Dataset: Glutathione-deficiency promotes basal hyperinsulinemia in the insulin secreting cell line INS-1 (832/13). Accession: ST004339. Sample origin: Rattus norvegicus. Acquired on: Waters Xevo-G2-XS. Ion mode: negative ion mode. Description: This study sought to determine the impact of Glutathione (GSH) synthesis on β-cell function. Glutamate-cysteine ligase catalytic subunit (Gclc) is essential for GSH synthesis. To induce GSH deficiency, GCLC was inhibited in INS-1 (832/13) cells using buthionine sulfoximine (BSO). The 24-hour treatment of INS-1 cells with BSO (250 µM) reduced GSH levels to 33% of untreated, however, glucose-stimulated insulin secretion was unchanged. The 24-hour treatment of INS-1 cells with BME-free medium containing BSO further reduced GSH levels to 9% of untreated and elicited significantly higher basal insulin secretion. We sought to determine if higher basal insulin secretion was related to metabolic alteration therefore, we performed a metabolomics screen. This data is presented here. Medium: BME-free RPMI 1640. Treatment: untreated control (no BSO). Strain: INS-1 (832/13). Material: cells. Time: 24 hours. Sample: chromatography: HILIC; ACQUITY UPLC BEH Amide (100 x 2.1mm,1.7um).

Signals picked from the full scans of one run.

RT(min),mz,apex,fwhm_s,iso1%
0.35,248.970,9.5e4,2,2
0.35,398.934,1.9e5,1,4
0.36,239.068,1.8e5,1,-
0.38,346.974,2.0e6,2,6
0.38,368.976,1.3e6,1,4
0.38,280.983,5.0e5,1,-
0.39,187.006,2.1e6,2,6
0.39,421.226,1.1e6,1,16
0.39,321.210,1.0e5,1,14
0.39,307.195,9.6e4,1,12
0.40,293.179,7.5e5,1,12
0.40,279.163,1.9e5,2,10
0.40,337.204,1.6e5,1,14
0.41,465.305,2.9e6,2,38
0.41,309.173,4.2e5,1,11
0.41,465.521,2.0e5,2,23
0.41,265.146,1.7e6,2,18
0.41,463.288,1.7e5,2,23
0.41,457.249,1.4e5,2,26
0.42,473.287,4.9e6,2,-
0.42,474.287,3.0e6,2,16
0.42,473.498,8.9e5,2,19
0.42,473.783,2.0e5,2,-
0.42,474.688,1.5e5,2,-
0.42,474.791,1.4e5,2,-
0.42,239.068,4.2e5,2,9
0.42,425.258,1.5e5,2,17
0.43,397.226,3.9e5,1,13
0.43,250.144,5.8e5,2,12
0.44,340.539,1.1e5,2,-
0.44,469.284,8.6e4,1,20
0.44,340.203,2.3e6,2,-
0.44,339.384,6.6e5,2,30
0.44,341.198,6.1e5,2,8
0.44,441.252,1.7e5,1,17
0.44,226.018,1.2e5,2,-
0.44,687.375,1.1e5,2,37
0.45,339.202,4.7e6,3,-
0.45,325.365,2.2e6,2,36
0.45,327.184,2.1e6,2,6
0.45,325.600,4.6e5,2,-
0.45,326.521,3.0e5,2,-
0.45,673.357,2.4e5,2,32
0.45,327.514,1.5e5,2,-
0.45,417.210,1.4e5,1,18
0.45,183.012,1.0e6,2,9
0.45,659.341,2.6e5,2,31
0.45,312.500,2.0e5,2,-
0.45,313.501,1.0e5,1,-
0.46,311.173,6.9e6,3,-
0.46,325.190,6.8e6,2,-
0.46,312.174,4.3e6,2,-
0.46,326.188,3.9e6,3,-
0.46,311.346,2.0e6,2,-
0.46,313.167,1.7e6,2,6
0.46,312.342,7.6e5,2,27
0.46,311.575,4.5e5,2,-
0.46,197.027,2.1e5,2,8
0.46,645.324,2.0e5,2,33
0.46,297.157,6.0e6,2,-
0.46,298.157,2.6e6,2,-
0.46,297.325,8.8e5,2,-
0.46,299.153,8.1e5,2,7
0.46,631.310,1.1e5,2,33
0.46,298.472,9.1e4,2,-
0.46,337.185,8.1e4,3,13
0.46,485.279,8.1e4,2,22
0.47,1175.779,1.5e5,2,67
0.47,323.167,2.9e5,3,13
0.47,283.135,1.2e5,2,14
0.48,915.600,3.1e5,1,51
0.48,309.151,1.9e5,2,14
0.48,217.016,8.2e4,2,9
0.48,251.094,3.4e5,2,8
0.49,203.001,3.4e5,2,6
0.49,485.067,2.5e5,2,19
0.49,273.127,2.5e5,2,22
0.49,295.136,1.5e5,2,15
0.49,273.124,2.2e5,3,26
0.49,403.063,1.8e5,1,-
0.50,333.227,1.5e5,1,21
0.50,233.153,8.8e4,1,-
0.50,655.419,8.0e5,1,34
0.51,329.047,3.3e6,2,-
0.51,388.153,1.3e6,2,20
0.51,330.046,7.5e5,2,-
0.51,343.171,4.5e5,2,20
0.51,331.043,2.8e5,1,7
0.51,309.039,1.8e5,1,13
0.51,653.405,1.3e5,1,38
0.52,390.238,1.9e5,2,16
0.52,221.153,1.6e5,2,12
0.52,374.246,4.1e6,2,34
0.52,223.026,3.6e5,2,15
0.52,420.248,1.6e5,2,18
0.52,82.953,1.5e5,3,-
0.52,158.060,1.4e5,2,8
0.54,417.266,8.8e4,3,24
0.54,256.237,2.8e6,2,-
0.54,284.267,1.7e6,2,7
0.54,281.247,4.4e5,3,-
0.54,283.435,3.3e5,2,-
0.54,301.217,2.5e5,1,16
0.54,241.108,9.5e4,1,-
0.55,341.179,2.1e5,3,15
0.55,297.243,1.1e6,1,14
0.55,389.236,2.4e5,2,-
0.55,227.201,2.3e5,2,11
0.55,132.995,1.1e5,3,-
0.56,195.137,6.6e5,2,10
0.56,239.128,4.9e5,1,12
0.57,199.006,2.5e5,2,7
0.57,659.539,1.0e5,2,46
0.57,207.011,5.4e5,1,9
0.58,299.259,7.9e5,2,14
0.58,444.315,4.5e5,1,21
0.58,446.329,3.7e5,1,21
0.58,185.027,1.7e5,2,7
0.58,472.345,1.4e5,2,-
0.58,434.235,8.3e4,1,-
0.58,418.298,2.9e5,1,23
0.58,121.029,2.3e5,1,6
0.58,416.282,1.8e5,1,-
0.58,410.237,1.5e5,1,22
0.58,332.169,1.1e5,1,22
0.58,188.038,1.0e5,1,-
0.59,390.266,1.3e6,1,18
0.59,388.252,8.4e5,1,-
0.59,362.236,7.4e5,1,16
0.59,171.137,3.1e5,1,-
0.59,365.343,2.2e5,1,20
0.59,137.023,2.1e5,1,-
0.59,360.221,1.4e5,1,17
0.59,228.069,1.1e5,1,-
0.59,386.235,8.6e4,1,-
0.59,93.032,8.4e4,1,-
0.60,865.504,5.7e6,2,55
0.60,867.515,3.4e6,2,32
0.60,865.803,2.3e5,1,-
0.60,355.262,1.9e5,1,21
0.60,331.263,1.6e5,1,-
0.60,841.796,1.5e5,1,-
0.60,357.278,1.0e5,1,-
0.60,843.809,9.0e4,1,-
0.60,857.533,8.7e4,2,38
0.60,819.522,1.2e7,2,66
0.60,795.517,7.3e6,2,54
0.60,817.502,6.1e6,2,46
0.60,793.502,5.9e6,2,39
0.60,841.503,5.1e6,2,43
0.60,791.491,4.8e6,2,43
0.60,843.518,4.0e6,2,40
0.60,845.534,1.6e6,2,30
0.60,819.805,1.0e6,2,15
0.60,815.487,6.2e5,1,39
0.60,805.504,5.1e5,2,35
0.60,789.470,3.7e5,2,35
0.60,795.805,3.1e5,2,12
0.60,781.504,2.3e5,2,39
0.60,305.246,2.3e5,2,15
0.60,817.789,2.2e5,1,-
0.60,783.515,2.1e5,2,37
0.60,793.785,2.0e5,2,-
0.60,807.517,2.0e5,2,31
0.60,329.246,2.0e5,2,18
0.60,791.773,1.7e5,1,-
0.60,820.180,1.7e5,1,83
0.60,839.490,1.3e5,2,44
0.60,309.280,1.3e5,2,20
0.60,809.532,8.6e4,2,33
0.60,796.034,8.5e4,1,-
0.60,833.533,8.5e4,2,35
0.61,745.502,5.2e6,1,31
0.61,771.520,4.6e6,1,37
0.61,281.247,4.6e6,2,14
0.61,769.502,3.3e6,1,35
0.61,773.535,3.1e6,1,33
0.61,743.490,2.3e6,1,33
0.61,767.487,2.2e6,2,35
0.61,303.232,1.5e6,2,15
0.61,327.232,8.2e5,2,17
0.61,741.472,6.3e5,1,35
0.61,717.470,5.0e5,1,34
0.61,765.472,3.8e5,2,38
0.61,759.516,2.7e5,1,37
0.61,745.776,1.9e5,1,-
0.61,757.502,1.8e5,1,36
0.61,771.799,1.7e5,1,-
0.61,719.484,1.7e5,2,31
0.61,820.052,1.7e5,2,70
0.61,731.487,1.3e5,1,34
0.61,769.781,1.2e5,1,-
0.61,715.454,1.1e5,1,37
0.61,281.553,9.6e4,2,-
0.61,395.242,8.9e4,2,20
0.61,739.454,8.2e4,1,33
0.61,773.814,8.1e4,1,-
0.61,255.235,9.6e6,2,21
0.61,279.231,2.1e6,2,15
0.61,253.217,6.1e5,2,-
0.61,277.216,2.0e5,2,19
0.61,269.246,1.6e5,2,16
0.62,283.263,6.3e6,3,26
0.62,256.394,1.3e5,2,-
0.64,137.023,8.5e4,2,6
0.67,533.456,2.3e5,2,26
0.68,241.216,1.3e5,2,13
0.68,227.201,1.4e6,2,11
0.68,316.086,8.6e4,2,12
0.69,776.499,5.6e5,3,36
0.70,199.171,6.6e5,3,10
0.71,185.154,1.4e5,2,10
0.71,250.112,1.1e6,1,9
0.71,171.137,5.6e5,1,8
0.71,297.243,2.6e5,3,15
0.71,269.212,1.7e5,2,14
0.71,400.178,1.2e5,2,20
0.72,557.301,2.9e6,1,21
0.72,745.502,7.9e5,2,-
0.72,157.122,7.2e5,2,8
0.72,769.502,6.6e5,1,37
0.72,299.259,3.8e5,1,14
0.72,571.279,2.7e5,2,21
0.72,583.313,2.6e5,1,22
0.72,797.533,1.7e5,3,38
0.72,557.537,1.2e5,1,-
0.72,295.227,8.1e4,2,-
0.72,143.107,5.7e6,2,8
0.72,475.318,2.5e6,1,21
0.72,747.516,2.1e6,2,-
0.72,293.176,1.5e6,1,14
0.72,503.352,1.3e6,1,21
0.72,501.336,1.2e6,1,23
0.72,236.104,8.4e5,2,13
0.72,353.050,8.0e5,1,17
0.72,221.153,5.5e5,2,-
0.72,523.318,5.5e5,1,26
0.72,529.269,4.6e5,1,20
0.72,719.485,3.6e5,2,-
0.72,473.302,2.9e5,2,24
0.72,547.318,2.1e5,1,28
0.72,271.225,2.0e5,2,15
0.72,555.281,1.9e5,2,26
0.72,497.165,1.1e5,1,-
0.72,515.251,1.0e5,1,-
0.72,543.281,9.9e4,2,28
0.72,525.331,8.9e4,1,-
0.72,499.320,8.6e4,1,28
0.73,248.079,7.6e5,1,21
0.73,255.088,9.5e4,3,11
0.73,209.153,8.4e4,2,-
0.73,447.290,8.1e4,2,26
0.73,924.670,5.2e5,1,47
0.73,950.684,4.7e5,1,48
0.73,952.701,2.4e5,1,41
0.73,900.669,2.2e5,1,-
0.73,948.669,2.0e5,1,54
0.73,928.702,1.5e5,1,47
0.73,902.684,1.3e5,1,48
0.73,976.701,1.1e5,1,56
0.73,974.685,1.0e5,1,-
0.73,241.070,9.9e4,2,13
0.73,342.264,9.6e4,1,-
0.73,390.265,8.3e4,2,-
0.74,772.527,1.2e6,2,46
0.74,852.575,6.8e5,3,39
0.74,850.562,3.0e5,3,43
0.74,720.493,2.1e5,3,-
0.74,874.654,1.7e5,2,45
0.74,878.592,1.4e5,3,47
0.74,876.578,1.3e5,2,53
0.74,824.548,1.2e5,4,46
0.74,812.540,8.6e4,3,40
0.74,764.523,3.2e6,2,37
0.74,762.509,3.0e6,2,37
0.74,788.527,2.7e6,2,41
0.74,790.546,2.6e6,3,35
0.74,748.524,2.6e6,2,35
0.74,766.537,2.3e6,3,34
0.74,722.509,1.3e6,2,37
0.74,738.507,1.1e6,2,33
0.74,826.560,8.9e5,5,39
0.74,774.536,8.3e5,2,34
0.74,816.569,7.3e5,4,39
0.74,802.560,6.9e5,5,34
0.74,736.493,6.8e5,2,35
0.74,760.493,6.7e5,2,38
0.74,866.592,5.5e5,3,46
0.74,818.581,4.9e5,3,34
0.74,804.571,4.2e5,5,33
0.74,794.565,3.9e5,3,35
0.74,854.590,3.5e5,3,36
0.74,786.510,3.5e5,2,44
0.74,830.591,2.9e5,6,42
0.74,800.549,1.7e5,3,44
0.74,721.487,1.6e5,3,-
0.74,814.551,1.4e5,4,40
0.74,838.558,1.3e5,4,47
0.74,892.605,1.1e5,3,52
0.74,890.592,9.5e4,3,58
0.74,752.529,9.2e4,3,39
0.74,734.485,8.9e4,2,-
0.74,780.555,8.7e4,4,42
0.75,746.508,1.7e6,2,-
0.75,776.544,1.0e6,3,34
0.75,716.522,7.6e5,3,32
0.75,742.538,6.3e5,6,40
0.75,714.506,3.2e5,3,36
0.75,744.552,2.9e5,13,-
0.75,868.603,2.7e5,3,-
0.75,844.602,2.4e5,4,39
0.75,864.577,2.3e5,3,46
0.75,770.569,2.2e5,8,39
0.75,803.558,2.2e5,3,-
0.75,688.493,1.6e5,3,32
0.75,671.464,8.8e4,3,56
0.75,712.490,8.2e4,3,42
0.75,730.538,8.0e4,3,40
0.75,840.576,7.6e5,4,42
0.85,255.232,2.9e5,56,13
0.89,157.122,2.2e5,3,7
0.90,283.263,2.2e5,21,16
0.95,143.107,2.3e6,5,8
0.95,874.654,1.7e5,4,44
0.95,309.204,1.7e5,3,13
0.95,900.669,1.5e5,4,46
0.95,902.686,9.8e4,4,38
0.95,924.670,9.8e4,4,46
1.09,293.176,9.1e4,4,15
1.13,80.916,1.6e5,13,-
1.13,78.917,1.2e5,12,-
1.17,134.046,8.8e5,14,5
1.17,296.083,2.0e5,12,11
1.17,342.087,1.3e5,12,12
1.18,194.012,9.2e4,19,6
1.19,345.154,8.6e4,12,15
1.30,122.974,1.6e5,52,2
1.44,166.050,2.8e5,8,8
1.50,136.006,1.4e5,7,3
1.60,296.082,1.0e5,6,-
1.61,134.046,5.9e5,6,-
1.67,242.174,2.0e5,6,11
1.73,235.121,1.1e5,24,10
1.91,212.074,7.3e5,110,-
2.05,509.286,3.0e5,17,19
2.22,792.554,2.8e5,3,40
2.22,866.592,2.5e5,3,45
2.22,794.570,1.8e5,3,35
2.22,852.577,1.9e5,3,38
2.22,868.604,1.7e5,3,39
2.22,854.591,1.3e5,3,34
2.23,748.524,1.8e5,3,45
2.23,746.513,1.3e5,3,55
2.23,864.576,1.2e5,3,44
2.23,850.562,9.0e4,2,43
2.24,826.560,2.8e5,3,41
2.24,766.539,4.9e5,5,39
2.24,840.577,4.7e5,3,40
2.24,722.508,1.8e5,3,42
2.26,842.587,1.3e5,4,35
2.26,828.574,9.1e4,4,33
2.26,844.606,2.2e5,3,39
2.26,770.570,2.1e5,3,35
2.26,788.531,2.0e5,4,37
2.26,830.592,1.7e5,3,39
2.26,768.552,1.3e5,4,33
2.27,764.523,2.8e5,3,36
2.27,802.560,2.1e5,3,37
2.28,742.541,3.2e5,3,36
2.28,816.576,3.1e5,3,42
2.29,762.511,2.3e5,3,39
2.29,818.590,3.4e5,3,38
2.29,744.552,3.1e5,3,32
2.29,804.575,2.5e5,3,37
2.30,738.507,1.2e5,3,36
2.31,790.558,6.1e5,3,37
2.31,776.544,3.3e5,3,37
2.31,716.522,4.0e5,3,36
2.41,118.040,1.7e5,14,-
2.52,134.046,1.8e6,8,5
2.59,685.530,8.0e4,4,34
2.67,312.099,3.2e5,6,-
2.67,311.096,1.6e5,6,-
2.67,314.095,8.1e4,6,3
2.70,464.314,8.8e4,11,-
2.72,509.286,1.6e5,2,20
2.76,462.297,8.7e4,5,21
2.77,528.308,3.9e5,4,21
2.77,578.303,3.1e5,4,23
2.78,508.339,5.0e5,5,20
2.79,558.328,7.1e5,5,19
2.80,436.281,2.8e5,4,18
2.80,556.316,8.9e5,5,21
2.80,506.324,7.9e5,5,22
2.83,554.303,1.8e5,4,21
2.84,504.308,1.7e5,4,20
2.85,883.537,9.3e5,7,43
2.85,885.549,5.6e5,7,35
2.85,834.529,8.7e4,14,43
2.86,480.309,1.1e6,7,22
